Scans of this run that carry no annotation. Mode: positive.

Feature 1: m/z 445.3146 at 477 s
<peaks>
83.088 : 6
97.064 : 5
97.102 : 25
98.059 : 5
98.103 : 5
102.062 : 6
125.096 : 100
135.118 : 16
143.106 : 45
144.118 : 6
153.126 : 8
154.093 : 5
177.087 : 5
210.093 : 6
240.156 : 5
259.179 : 8
268.165 : 6
270.242 : 5
271.249 : 5
321.208 : 7
443.239 : 5
443.336 : 30
</peaks>

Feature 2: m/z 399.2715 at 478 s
<peaks>
98.983 : 4
130.089 : 4
136.063 : 6
155.107 : 4
159.119 : 3
175.056 : 4
186.090 : 3
207.105 : 4
212.104 : 4
224.098 : 4
225.119 : 5
235.147 : 4
242.153 : 28
260.165 : 21
261.168 : 4
283.264 : 4
298.015 : 4
328.267 : 4
357.150 : 4
381.307 : 3
385.230 : 4
399.272 : 100
</peaks>

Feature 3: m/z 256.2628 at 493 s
<peaks>
88.076 : 11
102.092 : 13
116.107 : 4
121.099 : 4
125.129 : 3
146.060 : 7
157.034 : 5
174.058 : 4
184.070 : 4
186.055 : 12
188.067 : 6
200.204 : 4
208.113 : 5
256.263 : 100
</peaks>

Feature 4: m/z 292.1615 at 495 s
<peaks>
159.067 : 100
160.076 : 5
163.099 : 8
165.068 : 4
173.083 : 18
179.084 : 3
221.129 : 10
228.138 : 4
233.129 : 5
235.145 : 6
242.135 : 4
242.154 : 4
255.127 : 7
256.151 : 11
278.145 : 5
292.161 : 15
</peaks>

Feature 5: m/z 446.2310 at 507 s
<peaks>
107.088 : 1
123.119 : 2
136.062 : 2
153.055 : 1
154.124 : 1
171.137 : 12
184.075 : 2
249.163 : 1
263.156 : 1
270.182 : 1
276.149 : 1
294.089 : 1
307.081 : 7
308.095 : 1
320.087 : 3
321.096 : 2
334.104 : 7
335.112 : 25
336.116 : 9
418.203 : 4
419.196 : 1
446.229 : 100
</peaks>

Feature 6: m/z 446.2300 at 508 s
<peaks>
95.089 : 1
159.123 : 1
171.138 : 5
204.044 : 2
307.052 : 1
307.079 : 13
308.094 : 2
309.101 : 1
320.088 : 5
334.103 : 9
335.113 : 31
336.118 : 6
418.201 : 1
419.208 : 2
446.229 : 100
</peaks>

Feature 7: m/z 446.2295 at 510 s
<peaks>
87.099 : 2
138.064 : 2
139.114 : 2
159.067 : 2
171.140 : 4
173.083 : 2
282.156 : 2
283.175 : 2
290.739 : 3
291.158 : 2
305.173 : 12
305.672 : 2
306.176 : 3
307.082 : 10
308.084 : 2
308.107 : 2
320.089 : 7
334.102 : 11
335.113 : 19
336.116 : 4
385.197 : 4
446.230 : 100
</peaks>

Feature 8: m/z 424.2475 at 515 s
<peaks>
155.093 : 3
187.097 : 3
211.098 : 56
212.103 : 6
267.090 : 10
268.093 : 10
268.170 : 10
269.168 : 3
312.121 : 4
377.296 : 8
378.206 : 100
379.210 : 26
380.214 : 6
</peaks>

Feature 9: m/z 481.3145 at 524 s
<peaks>
141.048 : 4
145.106 : 6
154.064 : 5
155.067 : 12
163.115 : 4
166.085 : 5
221.159 : 4
236.124 : 6
244.168 : 6
264.261 : 5
288.196 : 5
293.174 : 7
297.168 : 9
321.205 : 16
325.198 : 28
326.202 : 5
349.237 : 14
350.237 : 8
393.181 : 5
464.382 : 7
467.345 : 5
481.315 : 100
</peaks>

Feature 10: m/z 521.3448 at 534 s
<peaks>
165.088 : 3
211.095 : 3
237.145 : 10
239.125 : 5
244.169 : 3
260.165 : 4
307.188 : 19
308.196 : 4
325.204 : 3
333.237 : 3
351.214 : 9
353.229 : 3
361.233 : 5
379.244 : 43
380.249 : 12
381.256 : 3
501.374 : 10
502.384 : 3
519.263 : 10
519.383 : 5
519.430 : 3
521.345 : 100
</peaks>

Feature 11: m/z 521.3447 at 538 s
<peaks>
165.093 : 3
211.096 : 4
237.146 : 12
239.124 : 4
244.170 : 8
260.164 : 5
307.188 : 23
308.195 : 5
325.198 : 4
333.240 : 4
334.247 : 3
351.213 : 6
352.220 : 3
379.246 : 30
380.252 : 9
407.274 : 3
501.374 : 8
502.379 : 3
519.263 : 12
519.319 : 3
519.382 : 4
521.344 : 100
</peaks>

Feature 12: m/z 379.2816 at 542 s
<peaks>
83.051 : 4
83.084 : 4
86.100 : 3
116.072 : 4
122.082 : 4
137.095 : 3
142.939 : 5
167.011 : 7
172.077 : 5
185.011 : 3
185.112 : 4
209.077 : 4
216.135 : 3
244.186 : 3
268.171 : 10
272.201 : 4
284.201 : 4
338.123 : 4
339.212 : 3
350.304 : 9
353.930 : 3
379.282 : 100
</peaks>

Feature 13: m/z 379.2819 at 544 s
<peaks>
97.064 : 5
107.085 : 4
119.014 : 5
120.086 : 7
127.100 : 7
153.019 : 5
160.075 : 6
175.040 : 5
182.032 : 5
220.018 : 5
221.112 : 5
270.188 : 11
272.205 : 6
282.184 : 5
290.240 : 7
302.166 : 5
377.231 : 7
379.281 : 100
</peaks>

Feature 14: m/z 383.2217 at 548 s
<peaks>
123.119 : 14
129.069 : 14
131.067 : 14
131.090 : 22
149.092 : 15
152.112 : 13
158.086 : 14
159.070 : 14
172.076 : 44
179.106 : 21
188.974 : 14
193.083 : 13
199.145 : 12
209.077 : 12
223.097 : 13
231.173 : 18
255.123 : 14
323.203 : 12
366.300 : 16
381.299 : 38
381.338 : 24
383.221 : 100
</peaks>

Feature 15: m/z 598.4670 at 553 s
<peaks>
86.063 : 4
129.072 : 4
154.123 : 8
166.122 : 6
168.137 : 4
184.074 : 5
184.133 : 7
186.149 : 5
240.156 : 11
258.169 : 69
259.173 : 8
284.165 : 4
304.188 : 5
317.243 : 7
340.318 : 7
352.321 : 10
378.337 : 4
408.353 : 6
426.358 : 49
427.360 : 12
596.412 : 6
598.470 : 100
</peaks>

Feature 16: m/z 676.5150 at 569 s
<peaks>
86.060 : 3
184.076 : 5
184.136 : 7
186.145 : 3
240.158 : 7
241.161 : 3
258.169 : 100
259.172 : 14
276.181 : 10
286.164 : 39
304.177 : 4
389.224 : 4
485.381 : 4
658.498 : 6
659.514 : 3
674.513 : 17
676.514 : 73
</peaks>

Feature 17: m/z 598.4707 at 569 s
<peaks>
154.123 : 4
155.106 : 5
166.121 : 6
168.137 : 4
172.134 : 6
184.132 : 10
186.149 : 6
210.148 : 3
240.157 : 13
258.169 : 82
259.173 : 17
270.183 : 3
288.195 : 3
340.325 : 3
352.319 : 12
354.334 : 3
378.339 : 4
408.348 : 5
426.359 : 39
427.360 : 9
596.447 : 3
598.468 : 100
</peaks>

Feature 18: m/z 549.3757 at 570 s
<peaks>
116.072 : 3
237.147 : 7
252.268 : 4
260.163 : 9
264.268 : 23
265.267 : 3
268.170 : 5
270.186 : 3
282.275 : 6
335.221 : 12
336.225 : 4
353.227 : 3
361.241 : 3
362.237 : 3
379.243 : 17
380.246 : 6
381.263 : 3
407.277 : 20
408.276 : 9
534.520 : 5
547.373 : 4
549.375 : 100
</peaks>

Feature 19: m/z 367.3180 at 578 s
<peaks>
60.080 : 8
90.062 : 7
95.086 : 7
109.103 : 7
130.077 : 6
131.085 : 7
132.102 : 6
135.115 : 11
137.058 : 6
142.161 : 11
145.101 : 18
147.117 : 12
158.102 : 7
161.125 : 9
163.073 : 7
163.149 : 8
209.081 : 12
229.069 : 8
235.132 : 6
236.131 : 6
306.145 : 7
367.319 : 100
</peaks>

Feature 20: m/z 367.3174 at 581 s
<peaks>
67.054 : 10
95.086 : 10
107.091 : 16
118.084 : 11
121.059 : 12
135.117 : 11
137.062 : 15
143.088 : 19
145.102 : 10
147.117 : 13
149.135 : 10
165.086 : 10
173.137 : 11
188.069 : 11
197.085 : 12
209.076 : 16
223.092 : 10
264.268 : 10
301.283 : 12
322.197 : 10
329.242 : 17
367.319 : 100
</peaks>

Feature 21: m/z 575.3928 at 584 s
<peaks>
193.087 : 2
211.130 : 2
235.148 : 2
242.155 : 2
260.167 : 3
261.176 : 2
263.159 : 2
308.091 : 2
317.248 : 3
335.219 : 12
336.216 : 2
353.232 : 2
387.249 : 5
405.259 : 22
406.266 : 8
407.266 : 3
415.289 : 2
433.294 : 16
434.294 : 4
573.395 : 2
573.443 : 2
575.392 : 100
</peaks>

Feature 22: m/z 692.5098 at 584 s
<peaks>
133.105 : 4
154.123 : 4
155.106 : 4
184.133 : 3
194.155 : 4
211.095 : 6
222.149 : 18
223.158 : 4
240.159 : 70
241.163 : 13
258.169 : 20
259.172 : 5
412.271 : 8
430.268 : 4
505.350 : 8
520.400 : 63
521.405 : 23
549.487 : 8
550.497 : 4
551.501 : 4
690.495 : 3
692.510 : 100
</peaks>

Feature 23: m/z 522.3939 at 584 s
<peaks>
159.071 : 6
197.079 : 5
213.972 : 4
242.154 : 100
243.158 : 28
244.163 : 5
258.170 : 4
260.165 : 4
262.252 : 3
270.182 : 3
288.194 : 3
477.387 : 3
483.309 : 6
505.391 : 4
520.394 : 5
522.392 : 30
</peaks>

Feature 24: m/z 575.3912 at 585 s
<peaks>
177.164 : 2
193.119 : 3
211.130 : 2
224.111 : 1
238.111 : 1
260.164 : 7
261.168 : 2
263.162 : 7
284.164 : 1
335.220 : 16
336.217 : 3
353.225 : 3
387.254 : 4
405.260 : 21
406.266 : 3
407.263 : 1
415.281 : 4
433.293 : 20
434.298 : 9
475.263 : 1
573.393 : 2
575.391 : 100
</peaks>

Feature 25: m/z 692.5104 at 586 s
<peaks>
147.118 : 2
154.123 : 3
172.132 : 6
177.124 : 3
184.133 : 7
194.155 : 6
204.139 : 3
210.150 : 3
222.149 : 18
223.152 : 5
240.159 : 53
241.163 : 10
258.168 : 11
412.268 : 7
520.400 : 43
521.404 : 12
522.404 : 5
549.483 : 7
550.493 : 4
551.504 : 11
552.505 : 3
692.511 : 100
</peaks>

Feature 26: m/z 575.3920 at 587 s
<peaks>
122.082 : 2
136.058 : 2
197.080 : 2
211.130 : 3
233.113 : 8
242.155 : 3
260.164 : 9
261.170 : 2
263.161 : 4
296.202 : 2
308.087 : 2
317.243 : 2
335.218 : 11
387.253 : 3
405.262 : 12
406.270 : 3
415.283 : 2
433.292 : 24
434.297 : 10
435.297 : 2
573.448 : 2
575.391 : 100
</peaks>

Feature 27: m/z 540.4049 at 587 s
<peaks>
252.268 : 4
258.150 : 7
260.164 : 100
261.167 : 17
264.268 : 22
265.273 : 6
266.282 : 3
282.278 : 4
284.295 : 5
497.279 : 11
498.283 : 4
522.525 : 6
538.390 : 3
540.404 : 11
</peaks>

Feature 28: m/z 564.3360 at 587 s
<peaks>
175.062 : 73
176.066 : 9
188.070 : 19
189.075 : 9
202.085 : 3
259.157 : 22
260.163 : 95
261.167 : 17
264.271 : 5
272.161 : 3
284.165 : 11
286.180 : 15
288.196 : 20
289.199 : 4
310.313 : 4
314.174 : 7
321.204 : 3
500.373 : 10
501.377 : 3
562.384 : 10
564.336 : 100
</peaks>

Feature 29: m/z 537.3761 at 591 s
<peaks>
211.129 : 3
244.168 : 3
258.150 : 6
260.163 : 23
261.167 : 4
264.268 : 14
281.294 : 2
282.279 : 6
321.201 : 3
349.235 : 34
350.238 : 8
353.230 : 13
363.171 : 2
377.264 : 8
378.271 : 2
381.260 : 12
382.262 : 2
495.299 : 26
496.303 : 5
497.279 : 10
498.281 : 3
537.376 : 100
</peaks>

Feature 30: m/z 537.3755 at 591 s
<peaks>
211.129 : 3
244.170 : 3
258.149 : 6
260.164 : 20
261.168 : 3
264.269 : 12
282.279 : 4
321.203 : 5
349.235 : 25
350.237 : 5
353.229 : 11
354.232 : 3
363.173 : 3
377.264 : 13
378.269 : 5
381.261 : 12
382.266 : 4
495.298 : 10
496.304 : 4
497.279 : 12
498.284 : 4
537.375 : 100
</peaks>

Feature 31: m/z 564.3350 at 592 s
<peaks>
175.062 : 93
176.066 : 13
188.068 : 19
202.084 : 12
258.151 : 19
259.154 : 24
260.165 : 38
261.166 : 12
264.270 : 12
268.167 : 21
282.280 : 36
284.163 : 24
286.181 : 67
287.186 : 10
288.195 : 65
310.311 : 15
312.125 : 15
314.174 : 11
529.886 : 10
562.383 : 21
562.419 : 16
564.336 : 100
</peaks>

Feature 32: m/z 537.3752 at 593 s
<peaks>
183.098 : 4
244.170 : 3
258.148 : 8
260.164 : 28
261.167 : 4
264.268 : 14
282.278 : 5
307.109 : 4
321.204 : 6
349.234 : 29
350.236 : 4
353.231 : 18
354.235 : 3
363.171 : 3
377.264 : 15
378.270 : 5
381.261 : 18
382.262 : 4
441.216 : 4
497.279 : 16
498.285 : 5
537.376 : 100
</peaks>

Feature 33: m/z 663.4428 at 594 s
<peaks>
151.079 : 3
260.167 : 3
264.268 : 6
307.188 : 12
325.199 : 3
353.231 : 3
356.209 : 4
361.238 : 3
379.248 : 22
380.250 : 6
449.289 : 14
450.295 : 4
489.355 : 3
494.307 : 3
503.337 : 4
521.349 : 16
522.342 : 5
551.338 : 4
607.394 : 3
661.414 : 3
661.460 : 8
663.445 : 100
</peaks>

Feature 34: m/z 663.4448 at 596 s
<peaks>
165.090 : 5
237.143 : 6
264.270 : 7
288.188 : 3
307.188 : 14
308.090 : 3
316.226 : 3
325.199 : 7
351.214 : 3
361.238 : 4
379.243 : 12
380.251 : 9
405.228 : 3
449.286 : 4
493.314 : 3
521.343 : 12
522.342 : 4
532.382 : 3
549.374 : 3
661.417 : 4
661.465 : 12
663.442 : 100
</peaks>

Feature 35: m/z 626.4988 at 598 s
<peaks>
102.053 : 5
212.163 : 7
214.179 : 7
233.189 : 13
240.158 : 6
268.189 : 7
286.200 : 82
287.204 : 15
308.258 : 86
309.261 : 10
340.321 : 7
352.319 : 13
353.326 : 4
377.279 : 24
378.286 : 5
408.347 : 9
426.356 : 40
427.357 : 16
525.898 : 7
526.898 : 5
543.908 : 4
626.498 : 100
</peaks>

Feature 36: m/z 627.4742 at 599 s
<peaks>
102.055 : 4
233.190 : 15
286.200 : 21
287.204 : 4
308.257 : 100
309.261 : 20
352.323 : 3
377.279 : 36
378.283 : 12
426.356 : 20
427.361 : 4
525.894 : 6
627.474 : 23
</peaks>

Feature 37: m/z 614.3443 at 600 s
<peaks>
284.092 : 4
288.192 : 5
312.122 : 99
313.125 : 15
334.104 : 100
335.109 : 23
335.221 : 4
611.921 : 7
612.417 : 6
614.343 : 13
</peaks>

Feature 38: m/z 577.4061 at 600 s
<peaks>
184.075 : 4
211.083 : 4
260.163 : 50
261.166 : 7
272.203 : 4
284.168 : 5
286.180 : 15
288.195 : 7
308.091 : 4
335.217 : 4
363.250 : 11
364.248 : 8
379.248 : 7
389.270 : 7
407.277 : 25
408.280 : 12
417.293 : 4
435.309 : 10
436.319 : 3
546.392 : 3
575.391 : 13
577.407 : 100
</peaks>

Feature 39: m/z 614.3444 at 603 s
<peaks>
260.162 : 4
284.089 : 6
288.195 : 3
312.122 : 100
313.127 : 21
319.225 : 5
334.103 : 20
335.109 : 7
529.892 : 4
611.925 : 5
612.425 : 7
614.348 : 19
</peaks>

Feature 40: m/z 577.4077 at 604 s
<peaks>
122.082 : 2
211.129 : 2
260.165 : 15
261.165 : 4
265.176 : 3
270.185 : 3
272.195 : 2
284.162 : 2
286.179 : 3
288.194 : 2
296.199 : 3
335.217 : 9
336.222 : 2
353.229 : 4
363.251 : 4
379.242 : 3
407.275 : 19
408.282 : 6
435.306 : 27
436.311 : 8
575.391 : 2
577.406 : 100
</peaks>

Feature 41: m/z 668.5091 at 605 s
<peaks>
154.121 : 2
172.133 : 2
184.132 : 7
186.150 : 3
194.152 : 3
204.140 : 2
210.148 : 3
222.149 : 16
223.154 : 4
240.158 : 61
241.162 : 8
242.168 : 2
258.169 : 17
259.175 : 2
412.270 : 5
430.282 : 2
496.399 : 55
497.402 : 15
498.410 : 2
668.509 : 100
</peaks>

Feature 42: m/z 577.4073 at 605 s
<peaks>
101.071 : 2
237.149 : 2
260.165 : 8
261.169 : 2
264.270 : 3
265.178 : 4
272.200 : 2
284.164 : 3
287.178 : 2
312.125 : 2
335.219 : 14
336.222 : 3
363.250 : 5
379.249 : 3
389.267 : 3
390.271 : 3
407.277 : 23
408.279 : 4
435.307 : 22
436.311 : 3
575.397 : 3
577.407 : 100
</peaks>

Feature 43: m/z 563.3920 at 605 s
<peaks>
184.074 : 5
258.150 : 3
260.163 : 4
264.269 : 7
270.187 : 4
282.151 : 3
282.281 : 9
284.166 : 17
286.180 : 13
287.180 : 4
288.196 : 26
289.202 : 4
321.202 : 23
322.210 : 3
349.233 : 7
375.250 : 5
407.276 : 15
408.280 : 5
520.276 : 4
527.892 : 4
561.408 : 5
563.391 : 100
</peaks>

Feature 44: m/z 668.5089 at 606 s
<peaks>
172.134 : 3
184.133 : 7
186.148 : 2
194.154 : 4
222.149 : 19
223.152 : 4
239.235 : 3
240.158 : 60
241.162 : 9
242.174 : 3
258.167 : 12
259.176 : 4
325.276 : 2
412.271 : 5
413.276 : 4
478.388 : 2
496.398 : 56
497.403 : 19
498.408 : 4
666.470 : 4
666.542 : 2
668.508 : 100
</peaks>

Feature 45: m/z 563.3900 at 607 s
<peaks>
184.074 : 7
223.097 : 5
260.163 : 8
264.268 : 6
265.177 : 5
270.189 : 7
282.150 : 5
282.278 : 8
284.163 : 23
286.180 : 23
287.189 : 5
288.196 : 34
310.310 : 15
321.205 : 14
327.337 : 6
349.229 : 6
375.260 : 6
403.282 : 17
407.277 : 27
525.310 : 4
561.395 : 5
563.391 : 100
</peaks>

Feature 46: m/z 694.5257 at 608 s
<peaks>
109.101 : 3
154.124 : 3
184.134 : 7
194.153 : 8
204.140 : 3
210.149 : 4
222.149 : 25
223.152 : 4
240.159 : 79
241.161 : 11
258.170 : 20
259.173 : 4
412.270 : 7
430.280 : 4
522.415 : 63
523.419 : 21
524.423 : 5
692.370 : 3
694.525 : 100
</peaks>

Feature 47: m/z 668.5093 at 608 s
<peaks>
194.154 : 6
195.155 : 6
222.147 : 21
240.159 : 85
241.163 : 17
258.169 : 13
264.266 : 7
307.192 : 5
335.218 : 12
336.224 : 8
353.229 : 6
354.234 : 8
412.270 : 9
495.333 : 8
496.333 : 10
496.400 : 58
497.405 : 21
506.358 : 10
524.364 : 6
589.421 : 6
666.464 : 100
668.510 : 93
</peaks>

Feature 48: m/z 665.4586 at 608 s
<peaks>
211.130 : 2
240.159 : 4
307.187 : 6
325.199 : 5
335.219 : 9
336.224 : 3
353.230 : 15
354.234 : 4
363.250 : 3
381.262 : 7
382.265 : 2
477.317 : 12
478.323 : 4
495.328 : 13
496.329 : 3
496.402 : 4
505.351 : 7
506.354 : 4
523.362 : 10
524.366 : 4
663.444 : 3
665.460 : 100
</peaks>

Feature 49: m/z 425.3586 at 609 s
<peaks>
99.044 : 4
123.040 : 4
135.122 : 7
137.060 : 5
141.128 : 4
149.021 : 5
168.102 : 10
186.111 : 4
193.126 : 4
211.094 : 4
237.107 : 6
257.896 : 4
284.119 : 4
305.167 : 4
309.148 : 4
311.150 : 4
315.113 : 4
373.167 : 4
383.182 : 6
385.177 : 4
423.255 : 7
425.360 : 100
</peaks>

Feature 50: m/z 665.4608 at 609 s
<peaks>
183.098 : 2
193.119 : 2
240.160 : 2
264.267 : 3
307.187 : 4
325.198 : 7
335.221 : 8
336.222 : 2
353.229 : 14
354.233 : 5
363.249 : 4
381.259 : 8
382.269 : 2
477.320 : 9
478.327 : 3
495.329 : 11
496.339 : 2
505.351 : 8
506.352 : 3
523.361 : 13
524.365 : 5
665.459 : 100
</peaks>

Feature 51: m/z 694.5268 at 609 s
<peaks>
154.124 : 3
166.124 : 2
172.134 : 6
184.134 : 5
194.154 : 3
210.149 : 2
222.149 : 17
223.152 : 4
240.159 : 63
241.161 : 12
258.169 : 16
259.172 : 3
412.272 : 6
430.280 : 2
522.415 : 60
523.418 : 20
524.422 : 4
692.471 : 2
692.517 : 3
694.524 : 100
</peaks>

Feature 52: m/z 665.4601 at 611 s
<peaks>
165.089 : 2
183.098 : 4
260.163 : 2
264.267 : 2
307.188 : 5
325.198 : 4
335.219 : 13
353.231 : 17
354.234 : 2
363.250 : 5
381.262 : 10
382.264 : 2
449.290 : 2
477.320 : 10
478.325 : 2
495.331 : 8
505.348 : 12
506.352 : 3
523.362 : 15
524.367 : 7
607.395 : 2
665.460 : 100
</peaks>

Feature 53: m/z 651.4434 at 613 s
<peaks>
183.098 : 2
258.172 : 2
260.164 : 4
264.269 : 4
307.187 : 4
321.204 : 12
322.206 : 3
325.199 : 9
326.205 : 4
335.221 : 3
349.234 : 9
350.240 : 3
353.230 : 9
354.233 : 3
463.301 : 4
464.309 : 2
467.299 : 3
491.336 : 20
492.337 : 5
495.329 : 7
525.900 : 3
651.444 : 100
</peaks>

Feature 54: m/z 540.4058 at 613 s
<peaks>
159.069 : 5
175.063 : 4
244.166 : 4
256.136 : 4
258.148 : 51
259.154 : 16
260.163 : 100
261.168 : 17
262.170 : 5
264.267 : 12
265.274 : 5
276.160 : 8
282.281 : 7
284.166 : 4
284.296 : 5
286.178 : 5
288.196 : 8
497.280 : 12
498.280 : 6
538.388 : 5
538.424 : 18
540.407 : 10
</peaks>

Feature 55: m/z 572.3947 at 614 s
<peaks>
159.068 : 23
175.062 : 19
189.078 : 3
217.072 : 3
242.153 : 12
260.163 : 100
261.167 : 15
</peaks>

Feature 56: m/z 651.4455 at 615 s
<peaks>
183.098 : 3
260.166 : 3
321.205 : 6
322.207 : 3
325.198 : 7
326.198 : 3
335.222 : 6
349.234 : 12
350.242 : 4
353.229 : 11
463.309 : 4
467.297 : 8
491.336 : 19
492.335 : 8
495.328 : 13
519.369 : 7
525.896 : 3
526.898 : 4
538.339 : 3
544.910 : 3
649.459 : 3
651.446 : 100
</peaks>

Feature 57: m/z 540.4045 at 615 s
<peaks>
159.068 : 6
244.168 : 4
256.131 : 5
258.148 : 36
259.150 : 6
260.164 : 100
261.167 : 28
262.171 : 3
264.270 : 12
265.275 : 5
274.179 : 3
276.160 : 4
282.278 : 6
284.167 : 5
288.195 : 14
289.199 : 3
497.280 : 22
498.279 : 9
506.398 : 4
508.411 : 4
538.424 : 22
540.407 : 11
</peaks>

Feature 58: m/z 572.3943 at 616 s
<peaks>
159.067 : 14
172.075 : 4
175.062 : 24
242.154 : 9
260.163 : 100
261.168 : 18
</peaks>

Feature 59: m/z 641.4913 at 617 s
<peaks>
102.055 : 38
134.123 : 5
137.062 : 4
163.116 : 4
233.189 : 100
234.193 : 19
258.170 : 9
260.162 : 13
264.125 : 6
272.188 : 5
297.207 : 5
334.237 : 23
335.242 : 7
391.295 : 26
392.299 : 4
440.373 : 5
561.384 : 8
622.440 : 6
639.443 : 6
639.538 : 4
639.951 : 5
641.488 : 43
</peaks>

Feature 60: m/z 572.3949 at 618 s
<peaks>
159.067 : 20
175.062 : 16
242.154 : 12
260.163 : 100
261.166 : 17
288.198 : 3
570.442 : 5
</peaks>

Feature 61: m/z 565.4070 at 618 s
<peaks>
260.165 : 13
274.182 : 3
282.279 : 4
284.166 : 4
286.179 : 28
287.185 : 7
288.195 : 18
299.307 : 2
304.191 : 4
349.233 : 10
350.235 : 2
353.230 : 5
377.263 : 15
378.271 : 6
381.262 : 9
382.268 : 4
405.296 : 6
406.301 : 3
409.293 : 8
410.292 : 3
563.436 : 3
565.407 : 100
</peaks>

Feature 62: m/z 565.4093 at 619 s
<peaks>
258.165 : 6
260.165 : 12
264.269 : 4
275.182 : 5
282.280 : 8
283.285 : 4
284.163 : 6
286.180 : 28
287.181 : 7
288.195 : 29
289.203 : 5
310.310 : 10
312.123 : 21
349.232 : 12
353.228 : 7
377.271 : 16
381.260 : 7
405.298 : 12
409.293 : 8
410.295 : 5
563.425 : 8
565.408 : 100
</peaks>

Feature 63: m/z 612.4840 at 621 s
<peaks>
155.105 : 10
166.122 : 8
184.138 : 9
186.149 : 13
198.148 : 11
224.165 : 15
240.161 : 9
255.118 : 9
272.185 : 70
273.189 : 13
300.910 : 8
312.123 : 100
329.253 : 7
334.103 : 99
335.109 : 8
352.320 : 17
426.358 : 35
427.359 : 14
529.894 : 12
530.896 : 9
610.539 : 7
612.486 : 73
</peaks>

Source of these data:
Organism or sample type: Pseudomonas aeruginosa
Mass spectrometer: impact
Medium: Soothill artificial sputum medium
Setting: static 24-well plate, 37 C
Time: 72 h
Porcine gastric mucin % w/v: 0.5
Strain: PAO1
Title: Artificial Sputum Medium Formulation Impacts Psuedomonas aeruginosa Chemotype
